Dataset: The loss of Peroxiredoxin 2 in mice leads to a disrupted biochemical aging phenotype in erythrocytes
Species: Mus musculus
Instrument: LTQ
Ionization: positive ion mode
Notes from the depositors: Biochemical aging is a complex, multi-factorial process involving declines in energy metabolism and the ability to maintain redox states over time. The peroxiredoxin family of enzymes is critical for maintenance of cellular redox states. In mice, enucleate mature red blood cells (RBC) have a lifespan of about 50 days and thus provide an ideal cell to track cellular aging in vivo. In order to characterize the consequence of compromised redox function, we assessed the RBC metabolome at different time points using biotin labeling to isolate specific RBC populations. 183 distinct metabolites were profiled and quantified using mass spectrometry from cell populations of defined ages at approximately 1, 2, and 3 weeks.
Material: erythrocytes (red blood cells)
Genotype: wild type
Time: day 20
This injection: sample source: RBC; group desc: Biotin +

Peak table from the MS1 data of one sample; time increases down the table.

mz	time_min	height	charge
565.1	3.55	1.7e4	-
420.2	3.55	1.7e4	-
269.2	3.55	1.4e4	-
332.5	3.55	1.3e4	-
452.2	3.55	1.3e4	-
338.1	3.55	1.3e4	-
474.0	3.55	1.2e4	-
383.9	3.55	9.3e4	1
446.9	3.55	9.0e4	1
580.0	3.55	6.6e4	-
596.0	3.55	6.4e4	-
597.0	3.55	6.4e4	-
424.2	3.55	6.1e4	-
418.3	3.55	4.8e4	-
598.0	3.55	4.8e4	-
316.0	3.55	4.2e4	-
416.2	3.55	3.8e4	-
449.8	3.55	3.1e4	-
606.1	3.55	2.5e4	-
607.3	3.55	2.3e4	-
600.9	3.55	2.3e4	-
563.9	3.55	2.1e4	-
414.1	3.55	2.0e4	-
331.1	3.55	2.0e4	-
320.6	3.55	1.6e4	-
432.1	3.55	1.6e4	-
358.0	3.55	1.5e4	-
563.2	3.55	1.5e4	-
758.5	3.55	1.4e4	-
438.0	3.55	1.3e4	-
364.9	3.55	1.2e4	-
315.0	3.56	9.1e4	-
240.1	3.56	7.3e4	-
376.2	3.56	6.9e4	-
593.9	3.56	6.9e4	-
427.2	3.56	6.5e4	1
444.9	3.56	5.6e4	-
415.1	3.56	5.4e4	-
426.2	3.56	4.3e4	-
359.3	3.56	4.1e4	-
233.1	3.56	3.2e4	-
430.5	3.56	2.3e4	-
281.1	3.56	1.7e4	-
421.3	3.56	1.5e4	-
266.1	3.56	1.4e4	-
594.8	3.57	8.5e4	-
375.7	3.57	7.7e4	-
425.2	3.57	6.4e4	-
382.1	3.57	6.4e4	-
592.6	3.57	5.5e4	-
219.1	3.57	5.4e4	-
448.8	3.57	5.0e4	-
602.8	3.57	3.7e4	-
443.9	3.57	3.3e4	-
412.6	3.57	2.7e4	-
407.5	3.57	2.4e4	-
605.7	3.57	2.4e4	-
604.2	3.57	2.3e4	-
461.1	3.57	2.1e4	1
606.8	3.57	2.0e4	-
564.1	3.57	1.7e4	-
603.3	3.57	1.6e4	-
628.1	3.57	1.3e4	-
341.4	3.57	1.3e4	-
423.2	3.57	6.0e4	-
464.0	3.57	5.5e4	1
289.1	3.57	2.6e4	-
398.0	3.57	2.5e4	-
455.8	3.57	1.2e4	-
134.2	3.58	7.5e4	-
137.2	3.58	4.0e4	-
297.9	3.58	2.5e4	-
306.2	3.58	1.3e4	-
422.2	3.58	1.2e4	-
212.1	3.59	4.4e4	-
357.2	3.59	4.0e4	-
311.0	3.59	2.7e4	-
329.1	3.59	2.2e4	-
311.9	3.59	2.1e4	-
283.1	3.59	2.0e4	-
364.5	3.59	1.9e4	-
140.2	3.59	1.4e4	-
696.4	3.59	1.3e4	1
375.1	3.59	1.2e4	-
310.1	3.59	1.2e4	-
186.1	3.59	8.4e4	-
364.2	3.59	2.7e4	-
296.9	3.59	2.4e4	-
409.0	3.59	2.1e4	-
393.6	3.60	2.4e4	-
146.2	3.60	1.8e4	-
441.2	3.60	1.2e4	-
299.1	3.61	3.4e4	-
300.1	3.61	1.7e4	-
343.1	3.63	3.7e4	-
344.1	3.63	1.7e4	-
342.2	3.63	1.1e4	-
190.0	3.65	7.8e4	-
411.7	3.65	5.1e4	-
410.4	3.65	3.2e4	-
409.5	3.65	2.2e4	-
225.1	3.65	2.1e4	-
259.7	3.65	1.3e4	-
336.3	3.65	1.2e4	-
378.1	3.65	3.6e4	-
379.8	3.65	2.1e4	-
371.1	3.65	1.8e4	-
382.0	3.65	1.5e4	-
463.9	3.66	6.1e4	1
379.2	3.66	5.8e4	1
148.3	3.66	4.5e4	-
386.2	3.67	3.3e4	-
162.1	3.67	2.2e4	-
394.4	3.67	8.6e4	-
145.1	3.67	2.4e4	-
259.1	3.67	1.8e4	-
305.6	3.67	1.2e4	-
433.2	3.67	1.2e4	-
804.8	3.69	1.2e4	-
119.1	3.70	2.5e4	-
176.0	3.72	3.9e4	-
178.1	3.72	3.0e4	-
319.0	3.72	2.8e4	-
426.0	3.72	2.6e4	-
811.7	3.72	1.3e4	-
392.3	3.72	1.3e4	-
401.3	3.72	3.8e4	1
159.1	3.72	3.1e4	-
393.0	3.72	1.7e4	-
453.2	3.72	1.2e4	-
329.9	3.75	2.9e4	-
143.2	3.75	3.2e4	-
409.5	3.75	1.7e4	-
329.4	3.76	3.6e4	-
121.1	3.76	2.6e4	-
411.7	3.77	5.7e4	-
262.0	3.77	1.6e4	-
252.1	3.77	1.4e4	-
122.2	3.77	1.3e4	-
369.3	3.77	1.2e4	-
240.1	3.77	4.2e4	-
257.1	3.77	2.2e4	-
423.2	3.78	3.5e4	1
314.0	3.78	2.1e4	-
293.8	3.78	1.9e4	-
416.6	3.78	1.4e4	-
415.2	3.78	1.4e4	-
411.4	3.79	7.8e4	-
315.3	3.79	4.0e4	-
300.0	3.79	3.3e4	-
312.3	3.79	3.3e4	-
298.1	3.79	2.9e4	-
297.2	3.79	2.7e4	-
409.0	3.79	2.7e4	-
326.7	3.79	2.5e4	-
406.5	3.79	2.0e4	-
281.9	3.79	1.8e4	-
266.1	3.79	1.5e4	-
281.0	3.79	1.5e4	-
433.2	3.79	1.4e4	-
416.2	3.79	1.3e4	-
563.9	3.79	1.2e4	-
432.2	3.79	1.2e4	-
439.2	3.79	1.2e4	-
299.0	3.79	8.5e4	-
431.2	3.79	2.3e4	-
322.1	3.79	2.3e4	-
414.7	3.79	2.0e4	-
292.0	3.79	1.8e4	-
407.2	3.79	1.6e4	-
420.1	3.79	1.1e4	-
284.0	3.80	1.9e4	-
265.2	3.80	1.6e4	-
293.1	3.80	1.5e4	-
426.4	3.80	1.3e4	-
310.1	3.80	1.3e4	-
462.3	3.80	1.1e4	-
101.2	3.81	6.2e4	-
163.1	3.81	5.0e4	-
313.1	3.81	2.9e4	-
346.2	3.81	2.2e4	1
311.1	3.81	1.4e4	-
408.1	3.81	1.4e4	-
361.2	3.81	5.3e4	-
360.2	3.81	4.7e4	-
383.2	3.81	4.6e4	1
345.1	3.81	1.9e4	-
462.0	3.81	1.5e4	-
805.2	3.81	1.4e4	-
381.2	3.81	1.3e4	-
375.9	3.82	7.0e4	-
362.2	3.82	2.8e4	-
359.2	3.82	2.7e4	-
382.3	3.82	2.5e4	-
254.1	3.82	1.7e4	-
385.3	3.82	1.5e4	1
805.7	3.82	1.2e4	-
319.0	3.83	2.8e4	-
446.0	3.83	1.5e4	-
445.3	3.83	4.9e4	-
398.1	3.83	1.5e4	-
452.0	3.83	1.2e4	-
392.0	3.84	2.2e4	-
393.2	3.84	1.6e4	-
408.3	3.84	1.2e4	-
489.3	3.84	1.2e4	1
432.2	3.84	1.2e4	-
434.2	3.84	1.2e4	-
270.2	3.84	1.1e4	-
105.1	3.85	1.8e4	-
375.1	3.85	1.4e4	-
260.0	3.85	1.6e4	-
411.1	3.87	8.0e4	-
467.2	3.89	2.7e4	-
228.1	3.89	3.0e4	-
474.3	3.89	2.2e4	1
337.1	3.91	1.1e4	-
317.2	3.91	1.7e4	-
154.2	3.91	1.4e4	-
328.2	3.91	1.3e4	-
383.4	3.92	1.6e4	-
436.2	3.92	1.2e4	-
291.1	3.92	1.2e4	-
211.1	3.93	4.9e4	-
189.1	3.93	4.9e4	-
229.1	3.93	3.7e4	-
242.1	3.93	2.7e4	-
305.2	3.93	1.7e4	-
370.2	3.93	1.2e4	-
306.1	3.93	1.1e4	-
597.2	3.93	1.1e4	-
489.4	3.93	2.9e4	-
170.1	3.94	3.8e4	-
496.3	3.94	1.9e4	-
263.1	3.94	1.5e4	-
304.0	3.95	4.5e4	1
412.0	3.95	3.6e4	-
327.2	3.95	1.5e4	-
318.1	3.96	9.0e4	-
325.2	3.96	6.5e4	-
303.1	3.96	6.2e4	-
218.0	3.96	4.9e4	-
326.3	3.96	3.0e4	-
412.8	3.96	2.5e4	-
603.0	3.96	2.2e4	1
625.9	3.96	2.0e4	-
402.1	3.96	1.9e4	-
626.9	3.96	1.8e4	1
386.2	3.96	1.6e4	-
387.2	3.96	1.5e4	-
404.1	3.96	1.5e4	-
414.1	3.96	1.2e4	-
403.1	3.96	1.2e4	-
410.1	3.96	3.7e4	-
300.1	3.96	3.0e4	-
401.1	3.96	2.8e4	-
625.1	3.96	2.0e4	-
406.1	3.96	1.9e4	-
717.7	3.96	1.4e4	1
222.0	3.97	5.8e4	-
323.2	3.97	2.6e4	-
227.1	3.98	4.3e4	-
408.2	3.98	1.3e4	-
420.2	3.98	1.2e4	-
190.1	3.98	7.6e4	-
471.1	3.98	5.9e4	1
223.1	3.98	4.9e4	-
153.1	3.98	3.9e4	-
511.3	3.98	2.9e4	1
221.1	3.98	2.6e4	-
413.1	3.98	1.1e4	-
518.3	3.98	1.1e4	-
191.1	3.99	2.9e4	-
335.2	3.99	1.6e4	-
100.2	3.99	3.6e4	-
377.1	3.99	1.2e4	-
230.0	4.01	3.8e4	-
811.6	4.01	2.0e4	-
520.2	4.01	1.9e4	-
332.2	4.01	1.5e4	-
355.2	4.01	1.2e4	-
533.4	4.01	2.9e4	1
333.0	4.01	1.8e4	-
561.9	4.01	1.2e4	-
296.2	4.03	1.3e4	-
540.2	4.03	1.2e4	1
476.0	4.04	1.9e4	-
303.4	4.04	1.2e4	-
295.1	4.04	1.3e4	-
132.2	4.05	2.2e4	-
359.1	4.05	6.7e4	1
361.1	4.05	2.1e4	-
125.2	4.05	1.2e4	-
164.1	4.06	5.8e4	-
555.5	4.06	2.5e4	-
562.2	4.07	2.2e4	1
254.1	4.08	2.8e4	-
426.1	4.08	2.5e4	-
308.1	4.08	1.4e4	-
651.3	4.08	1.2e4	-
412.7	4.09	1.6e4	-
577.3	4.10	1.5e4	-
584.3	4.10	1.5e4	-
259.9	4.10	1.4e4	-
411.4	4.10	5.9e4	-
427.1	4.10	1.4e4	-
475.6	4.10	1.3e4	-
410.1	4.11	3.1e4	-
305.0	4.12	1.4e4	-
356.1	4.13	4.5e4	-
329.8	4.13	3.0e4	-
357.2	4.13	1.9e4	-
270.0	4.14	3.6e4	-
286.2	4.14	2.1e4	-
292.1	4.14	1.8e4	-
250.2	4.14	1.4e4	-
411.8	4.15	5.6e4	-
160.2	4.15	3.2e4	-
331.1	4.15	2.4e4	-
398.1	4.15	1.3e4	-
373.2	4.16	2.3e4	-
621.5	4.16	2.0e4	-
294.1	4.16	1.5e4	-
375.3	4.16	1.2e4	-
328.2	4.16	1.1e4	-
369.3	4.16	1.7e4	-
327.2	4.16	1.6e4	-
363.2	4.16	1.4e4	-
368.2	4.16	1.3e4	-
307.0	4.17	1.8e4	-
423.2	4.17	1.1e4	-
128.2	4.18	1.7e4	-
606.3	4.18	1.6e4	-
302.1	4.18	1.6e4	-
405.6	4.18	1.4e4	-
439.2	4.18	1.4e4	-
407.6	4.18	1.3e4	-
610.7	4.18	1.2e4	-
255.0	4.18	5.9e4	-
810.9	4.18	4.6e4	-
453.9	4.18	3.5e4	1
273.1	4.18	2.7e4	-
259.1	4.18	2.3e4	-
406.1	4.18	1.8e4	-
824.8	4.18	1.7e4	-
277.1	4.18	1.7e4	-
431.3	4.18	1.5e4	-
604.3	4.18	1.5e4	-
142.2	4.18	1.4e4	-
429.2	4.18	1.3e4	-
253.3	4.19	5.4e4	-
226.1	4.19	2.9e4	-
406.7	4.19	1.9e4	-
194.3	4.20	6.6e4	-
411.4	4.20	6.4e4	-
315.2	4.20	3.2e4	-
390.1	4.20	3.0e4	-
303.2	4.20	2.1e4	-
337.1	4.20	1.5e4	-
389.1	4.20	1.2e4	-
413.1	4.21	1.7e4	-
316.2	4.21	1.5e4	-
339.1	4.21	1.3e4	-
155.1	4.21	3.5e4	-
333.1	4.21	1.2e4	-
412.5	4.22	2.0e4	-
393.2	4.22	1.9e4	-
392.1	4.22	1.7e4	-
445.0	4.22	1.4e4	-
449.7	4.22	1.3e4	-
671.3	4.23	9.0e4	-
373.1	4.23	2.5e4	-
669.0	4.23	1.4e4	-
495.2	4.23	1.4e4	-
746.5	4.23	1.2e4	-
508.2	4.23	1.1e4	-
592.9	4.24	4.5e4	1
464.2	4.24	2.4e4	-
427.5	4.24	1.5e4	-
374.1	4.24	1.2e4	-
315.0	4.25	2.1e4	-
330.9	4.25	1.3e4	-
469.0	4.25	1.2e4	-
489.6	4.26	1.5e4	-
355.1	4.27	4.2e4	-
377.2	4.27	1.2e4	-
666.2	4.27	2.1e4	1
317.2	4.27	1.6e4	-
411.1	4.28	6.5e4	-
157.1	4.28	4.4e4	-
226.0	4.29	2.7e4	-
294.0	4.29	2.0e4	-
264.1	4.29	1.7e4	-
265.1	4.29	1.6e4	-
329.2	4.29	2.5e4	-
315.1	4.30	2.9e4	-
390.3	4.30	2.2e4	-
372.2	4.30	1.4e4	-
946.0	4.30	1.2e4	-
826.4	4.31	5.2e4	-
